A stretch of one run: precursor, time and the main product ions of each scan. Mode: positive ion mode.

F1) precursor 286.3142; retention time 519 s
Vs (over 50%)	284.2895 268.9117 225.2168 101.0614
S (15 to 50%)	268.2968

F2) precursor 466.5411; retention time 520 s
Vs (over 50%)	466.5342
M (4 to 15%)	430.7681 354.2768 242.2809 226.9677 190.0070 187.0829 166.0873 135.0586 116.0515
W (up to 4%)	464.3225

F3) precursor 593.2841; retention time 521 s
Vs (over 50%)	593.2765
S (15 to 50%)	533.2563
M (4 to 15%)	590.4337 590.3468 576.2579 534.2546 505.2213 462.2404 461.2367 447.2148
W (up to 4%)	591.3717 590.2837 566.2437 564.3093 550.2686 504.2916 495.5651 492.2543 491.2149 490.2494 489.2980 489.2570 473.2308 460.2285 435.2532 431.1935 380.3346 307.1370 288.9219 249.0791 239.0736 235.1259 226.9525 219.0294 163.1176 141.0187

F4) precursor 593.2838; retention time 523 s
Vs (over 50%)	593.2760
S (15 to 50%)	533.2556
M (4 to 15%)	591.4108 534.2556 505.2263 461.2329 460.2241 459.2211 447.2171
W (up to 4%)	590.3847 583.3886 578.2821 566.7747 565.2753 562.3719 561.2520 558.7247 525.8312 519.3251 515.2465 500.1743 494.2673 493.2598 492.2757 473.2304 467.3303 460.9372 434.2492 430.2967 328.1875 264.1352 263.1366 260.0945 235.1337 226.9493 158.9627

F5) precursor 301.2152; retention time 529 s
Vs (over 50%)	301.2112
S (15 to 50%)	299.3197 258.2508
M (4 to 15%)	298.3434 285.1920 276.2521 259.2560 257.2474 256.9424 240.2393 239.2426 228.2319 222.2307 150.1452 137.1364

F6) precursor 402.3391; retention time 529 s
Vs (over 50%)	400.3195 381.1904 373.1873 334.0684 302.2187 302.1656 301.2101 297.8083 294.2265 282.2051 261.1516 257.2443 249.0694 223.0979 131.0843
S (15 to 50%)	357.1196 313.2067 285.1416 273.1053

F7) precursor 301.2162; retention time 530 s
Vs (over 50%)	258.2508
S (15 to 50%)	299.3142 257.2472
M (4 to 15%)	299.2759 299.1571 284.3017 284.2547 280.1856 277.2667 276.2610 275.2610 259.2549 258.0951 253.2198 240.2378 239.2465 238.2305 229.2321 197.1896 196.1792 192.1883 185.1545 160.1384 154.1316 151.1514 145.1251 141.0987 137.1313 122.1013 109.1023 103.0760

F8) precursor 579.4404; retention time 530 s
Vs (over 50%)	301.2111
M (4 to 15%)	302.2523 302.2133

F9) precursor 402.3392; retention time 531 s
Vs (over 50%)	381.2036 371.1902 358.3163 339.1583 333.1519 314.1943 306.1255 301.2111 262.1557 232.1233 199.1537 173.0922 164.9601 158.0729 156.1396 146.9190 121.9694
S (15 to 50%)	400.2712 383.2932 378.2134 372.3242 333.2755 313.2076 273.2431 259.1481 257.2433 175.9766 162.9711 144.9764

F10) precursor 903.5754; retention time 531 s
Vs (over 50%)	661.3009 575.2628
S (15 to 50%)	871.5455 662.3044 594.2828 576.2658 548.2789 516.2414 515.2449
M (4 to 15%)	901.5383 900.5139 887.7393 869.5594 690.3415 663.2978 660.2948 659.5009 654.7052 606.4645 602.2798 601.2733 561.2527 501.3578 473.2299 462.2233 459.2172 458.2013 457.2517 437.2083 393.1158 386.2639 371.1707 352.1640 343.1539 288.9311 284.1471

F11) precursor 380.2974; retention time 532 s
Vs (over 50%)	331.2144 313.2034 295.1945
S (15 to 50%)	377.2964 337.3006 332.2274 314.2133 304.2304 302.2099 299.2073 260.9066 239.2544 232.1807 218.1253 159.1105 138.0607
M (4 to 15%)	360.2475 333.2507 313.1684

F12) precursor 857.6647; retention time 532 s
Vs (over 50%)	301.2111
S (15 to 50%)	857.6530
M (4 to 15%)	853.5787 759.3600 721.4697 711.3323 688.3297 672.4750 580.4490 579.4697 579.1694 578.2836 577.2312 567.2900 553.2422 547.3408 522.2808 505.3543 502.3387 403.3468 376.1761 355.1771 337.1779 332.1970 319.2216 304.2235 302.2140 286.3286 281.1524 273.0718 272.0894 161.1050

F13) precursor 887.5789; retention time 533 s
Vs (over 50%)	828.5562 827.5386 631.3842 576.2584 575.2659 554.2541 473.2324 381.1918 304.1577
S (15 to 50%)	885.6161 885.5366 870.5466 848.3488 682.4058 667.2777 662.3000 651.4573 638.3950 605.4481 591.5013 561.2435 559.3967 533.2448 531.2456 527.2963 517.2437 473.3146 459.2100 457.3796 403.1832 395.9941 374.2079 218.1342 207.1014

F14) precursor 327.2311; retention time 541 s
Vs (over 50%)	327.2271
M (4 to 15%)	325.3344 325.2190 313.1967 285.2857 284.2881 270.1498 265.1507 259.1163 257.2423 247.2415 171.7935 167.1377 165.1615 139.1129 123.9647
W (up to 4%)	294.2831 286.3010

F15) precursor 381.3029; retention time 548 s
Vs (over 50%)	381.2975
W (up to 4%)	378.7827 378.2814 377.2932 374.2762 369.8000 366.3228 365.3474 359.2328 357.1951 351.1906 340.8799 338.3491 337.2298 335.2080 333.2468 331.2221 314.2087 313.2128 303.0900 301.2166 300.2347 295.1988 277.2818 271.1682 263.2431 247.2353 226.9523 195.0410 159.9680 150.9633 147.9486 123.0424 122.0949 109.1008

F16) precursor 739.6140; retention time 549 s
Vs (over 50%)	381.2986
S (15 to 50%)	382.3016
M (4 to 15%)	737.5006 673.4573 643.0762 560.3441 546.3365 491.1703 483.2714 424.3638 403.2557 383.3404 383.3007 381.9194 379.9848 373.2510 373.0950 331.2262 315.2221 297.1321 193.0974 158.9652

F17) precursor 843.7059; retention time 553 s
Vs (over 50%)	450.3331 416.3527
S (15 to 50%)	451.3364
M (4 to 15%)	841.4600 790.3463 780.5126 707.3265 661.4307 637.1395 634.8909 622.4006 587.4529 469.3245 467.3087 455.3489 454.4142 452.3380 450.4601 450.1772 444.8385 425.9069 424.8929 420.3228 418.3787 417.3533 374.8578 371.1638 362.9206 351.9557 325.1437 302.2383 301.2106 231.8235 226.9486 208.1657 158.9615

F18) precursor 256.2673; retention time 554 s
Vs (over 50%)	256.2636
W (up to 4%)	254.0696 238.2539 237.2225 237.1569 233.0554 196.1348 191.1797 188.0366 178.9892 161.9172 158.9627 145.8307 139.1157 136.1686 131.1207 128.9533 122.0619 114.0574 104.0787 103.0741 98.0975 97.1042 91.0388

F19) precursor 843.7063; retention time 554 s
Vs (over 50%)	450.3334
S (15 to 50%)	451.3418 416.3501
M (4 to 15%)	839.5614 710.1240 643.1115 452.3354 432.3220 430.9060 419.3582 418.3566 417.3584 386.3429 330.2416 330.1151 329.9054 310.1366 301.2080 226.9452 158.9623 91.0559

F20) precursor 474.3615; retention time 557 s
Vs (over 50%)	474.3560
M (4 to 15%)	472.7694 472.3329 471.3489 455.4075 453.1592 436.2249 433.1791 431.1393 428.1237 410.1635 396.2641 373.3335 359.1876 335.0186 320.8585 310.9118 270.9722 258.2266 249.1354 249.0726 247.1289 237.1079 215.0444 210.0797 200.9528 145.1082 136.0717 135.0538 129.9860

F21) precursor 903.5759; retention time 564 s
Vs (over 50%)	662.3044 661.2981
S (15 to 50%)	886.5997 871.5471 863.7343 803.6848 778.6727 697.8250 663.2966 660.2966 626.2841 593.2730 575.2656 547.2624 520.2389 516.2470 515.2409 473.2293 226.9499
M (4 to 15%)	837.2616 700.4825 649.2988 635.2795 591.2579 577.2836 576.2637 561.2346 548.2639 535.3021 487.2653 449.3158 315.2148 288.9134 243.9415 201.8367 135.0028

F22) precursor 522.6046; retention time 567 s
Vs (over 50%)	522.5977
M (4 to 15%)	520.8866 520.5760 492.3401 491.7308 490.3107 489.3196 483.2410 478.2575 477.9093 464.2249 463.3119 456.8529 415.2743 413.2893 392.2649 382.2969 335.3430 320.8550 252.8783 220.9361 213.1283 211.2121 196.9692 176.0113 168.0732

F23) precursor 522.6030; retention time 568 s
Vs (over 50%)	522.5975
M (4 to 15%)	493.3432 489.3075 483.3550 461.0829 453.1977 386.2690 320.8601 277.2125 271.3225 270.3268 257.1182 252.8785 235.1294 234.1599 202.0831 184.8885 184.0760 162.9087 158.9603

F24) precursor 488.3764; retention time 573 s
Vs (over 50%)	488.3703
M (4 to 15%)	486.3880 486.3524 485.3795 485.3285 458.3661 454.9278 453.2653 451.3377 442.1873 423.2905 386.2413 377.3475 354.8873 350.8626 344.1362 294.9289 284.9065 277.1693 245.1649 216.9418 200.9472

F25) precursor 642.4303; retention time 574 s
Vs (over 50%)	642.4236
S (15 to 50%)	639.9399 226.9538
M (4 to 15%)	639.4346 638.5973 631.4235 630.2006 626.2189 625.2340 606.8826 602.3166 596.2410 583.3646 575.2020 544.3985 537.2106 516.8109 504.8723 475.1981 437.1721 402.2532 400.2200 366.1807 362.9240 361.2614 360.1652 351.1832 334.3159 326.2680 325.2621 308.8867 264.9283 201.1616 189.0533 159.9706 158.9682

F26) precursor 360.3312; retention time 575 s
Vs (over 50%)	226.9516 178.9917 158.9688 105.0703
S (15 to 50%)	358.3808 342.3111 341.3062 311.2839 309.7723 285.1283 265.0481 256.2594 251.8128 248.1625 233.2226 132.8838 123.1197 122.0953 106.0717 103.0559

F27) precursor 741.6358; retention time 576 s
Vs (over 50%)	382.3076
S (15 to 50%)	383.3098 381.2958
M (4 to 15%)	739.4048 547.6307 544.2313 431.1848 387.2198 385.3265 385.2300 383.2772 379.3179 378.8878 320.8657 264.9380 252.8846 227.9549 226.9463 184.8895 158.9602

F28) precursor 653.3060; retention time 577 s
Vs (over 50%)	566.2835 550.3443 504.2534 503.2437 465.2316
S (15 to 50%)	635.2861 621.9037 620.9105 620.4070 608.2959 600.6029 594.2913 593.2680 591.2986 577.2894 576.2677 575.2626 567.2901 565.2723 553.5801 552.2697 551.2653 549.2841 547.2346 523.2371 521.2882 491.2053 477.2390 467.2334 466.2354 422.2372 342.2149 161.1052 157.9729 155.9632 145.1009

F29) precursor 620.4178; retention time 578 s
Vs (over 50%)	618.5518 618.4287 617.9173 610.9228 577.4174 498.9229 487.8400 347.2621 341.1952 340.3632 340.1262 314.7550 289.0866 288.9174 282.8869 278.9075 263.1101 261.1348 260.0585 238.1842 235.1225 140.1568
S (15 to 50%)	617.4260 368.9537

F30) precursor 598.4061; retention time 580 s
Vs (over 50%)	598.3982
M (4 to 15%)	596.5513 596.4174 595.9257 595.2864 587.9202 560.8808 556.7687 533.8201 508.2627 496.5791 481.3914 465.2196 413.2281 407.8887 393.3333 377.3238 364.9245 362.9290 298.1172 181.0771 177.1138
W (up to 4%)	596.6070 595.3893 557.6755 498.9007 308.2361 226.9536

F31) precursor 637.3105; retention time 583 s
Vs (over 50%)	619.2922 560.2730 559.2684
S (15 to 50%)	620.2935 588.2708 587.2642 578.2911 577.3057 561.2742 550.2900 535.2648 515.2444 514.2402 505.2498 504.2587 503.2357 489.2221 486.2252 485.2445 459.2190 430.9080 422.2411 421.2553 362.9221 323.2082 226.9503 158.9620
M (4 to 15%)	605.2879 604.7556 473.3163 461.2161 458.2345 423.2549 251.2979 175.1249 169.1013

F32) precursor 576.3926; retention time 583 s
Vs (over 50%)	576.3858
S (15 to 50%)	573.4089
M (4 to 15%)	574.4185 573.8837 566.8923 565.3958 561.2718 552.8353 548.0026 532.2714 501.4028 439.2557 424.8923 361.2457 346.7842 320.8580 320.1846 306.8939 306.1534 269.3062 249.1036 243.1430 226.9520 216.9044 155.1017 151.0071

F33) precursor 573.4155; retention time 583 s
Vs (over 50%)	571.4075 476.3000 321.2039 298.8495 254.1391 226.9509 158.9725 133.0855
S (15 to 50%)	571.3259 570.8466 570.3878 562.9093 559.4298 540.5039 540.3558 527.3193 505.0639 439.1640 402.2606 362.2386 329.8146 296.2404 284.8153 261.0226

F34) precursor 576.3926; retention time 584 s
Vs (over 50%)	576.3857
M (4 to 15%)	574.4110 574.3222 573.4131 562.4136 542.4166 531.3397 529.3596 527.9913 514.8889 350.8694 340.8280 313.1332 291.1548 288.9253 226.9527 223.1393 222.0347 177.1085 158.9615

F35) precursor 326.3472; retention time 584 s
Vs (over 50%)	256.2646
S (15 to 50%)	294.2790 279.0374 269.1722 258.2805 257.2608 243.8884 166.9292

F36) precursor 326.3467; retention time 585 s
Vs (over 50%)	256.2623
S (15 to 50%)	270.2833 257.2694 232.7814
M (4 to 15%)	324.1459 309.3163 289.2254 288.1804 286.3138 239.0635 231.0720 217.8725 200.2069 172.1454 169.1762 158.9633 144.1417 114.0890 102.0918

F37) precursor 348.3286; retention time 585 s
Vs (over 50%)	348.3240
M (4 to 15%)	310.9180 305.2031 304.2581 281.9003 241.1359 214.0905

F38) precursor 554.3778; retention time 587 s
Vs (over 50%)	554.3707
M (4 to 15%)	552.6040 551.8936 544.3741 543.8691 543.3948 538.0586 532.3721 517.2850 505.2067 498.8921 394.8225 254.1453 235.1226 232.0989 226.1071 222.1087 194.9378 158.9674
W (up to 4%)	552.7695 552.3961 551.5489 551.5068 550.9508 539.3988 521.8670 518.3357 488.3792 473.0606 362.9195 329.1822 275.1940 177.1587

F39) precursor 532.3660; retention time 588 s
Vs (over 50%)	532.3581
S (15 to 50%)	529.4022 465.2274
M (4 to 15%)	530.3738 530.1526 529.3716 507.7158 494.1519 471.1931 462.2925 395.2265 387.3918 385.3810 286.8513 284.8492 255.1461 254.0664 177.1113 158.9594 137.0199

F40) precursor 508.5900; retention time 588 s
Vs (over 50%)	506.4225 440.1446 439.1602 410.4615 329.2404 307.8869 306.8977 294.8754 252.2708 226.9482 173.1317
S (15 to 50%)	505.3422 241.0715 227.0542

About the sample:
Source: Cyanobacteria
Mass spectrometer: maXis
Study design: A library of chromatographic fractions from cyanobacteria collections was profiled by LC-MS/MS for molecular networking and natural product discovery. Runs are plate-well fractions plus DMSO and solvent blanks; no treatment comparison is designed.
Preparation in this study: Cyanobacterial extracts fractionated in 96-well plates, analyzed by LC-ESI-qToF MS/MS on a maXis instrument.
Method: LC-ESI-qToF MS/MS, maXis
Study: Cyanobacteria
